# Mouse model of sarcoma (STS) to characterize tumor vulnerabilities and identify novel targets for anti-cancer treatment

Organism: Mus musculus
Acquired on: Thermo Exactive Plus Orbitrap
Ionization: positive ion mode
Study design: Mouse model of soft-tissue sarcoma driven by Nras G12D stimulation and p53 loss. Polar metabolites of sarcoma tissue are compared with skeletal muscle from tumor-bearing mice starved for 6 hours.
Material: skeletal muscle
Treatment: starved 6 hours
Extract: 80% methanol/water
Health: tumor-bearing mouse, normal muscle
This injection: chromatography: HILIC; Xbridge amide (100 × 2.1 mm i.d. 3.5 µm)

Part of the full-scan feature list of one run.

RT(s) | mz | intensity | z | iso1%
272 | 201.892 | 4.6e4 | - | -
272 | 115.050 | 4.1e4 | - | -
272 | 152.057 | 3.6e4 | - | -
272 | 170.093 | 3.5e4 | - | -
272 | 89.952 | 3.4e4 | - | -
272 | 817.563 | 2.7e4 | 2 | 65
272 | 201.769 | 2.1e4 | - | -
272 | 87.174 | 2.0e4 | - | -
273 | 828.551 | 3.2e5 | 1 | 48
273 | 377.114 | 1.4e5 | 1 | 17
273 | 400.275 | 9.9e4 | 1 | 22
273 | 845.530 | 8.9e4 | - | -
273 | 332.332 | 8.9e4 | 1 | 27
273 | 336.568 | 7.9e4 | - | -
273 | 807.673 | 6.6e4 | - | -
273 | 326.259 | 6.4e4 | - | -
273 | 438.291 | 5.5e4 | - | -
273 | 504.348 | 5.2e4 | 2 | 69
273 | 806.806 | 3.3e4 | - | -
273 | 369.233 | 2.9e4 | - | -
274 | 717.589 | 7.7e4 | 1 | 43
274 | 242.175 | 4.0e4 | 3 | 58
274 | 158.097 | 2.9e4 | - | -
274 | 260.928 | 2.1e4 | - | -
274 | 242.285 | 2.1e4 | - | -
274 | 391.305 | 2.1e4 | - | -
276 | 372.244 | 3.6e5 | 1 | 30
276 | 114.091 | 2.7e5 | - | -
276 | 334.112 | 2.5e5 | 1 | 18
276 | 74.097 | 1.7e5 | - | -
276 | 142.086 | 1.1e5 | 1 | 7
276 | 362.759 | 1.1e5 | 2 | 41
276 | 324.244 | 7.6e4 | - | -
276 | 412.275 | 4.2e4 | 1 | 39
276 | 283.217 | 3.1e4 | - | -
277 | 358.228 | 2.8e5 | 1 | 26
277 | 111.092 | 2.1e5 | - | -
277 | 444.301 | 1.1e5 | 1 | 27
277 | 254.118 | 4.1e4 | - | -
277 | 81.394 | 3.7e4 | - | -
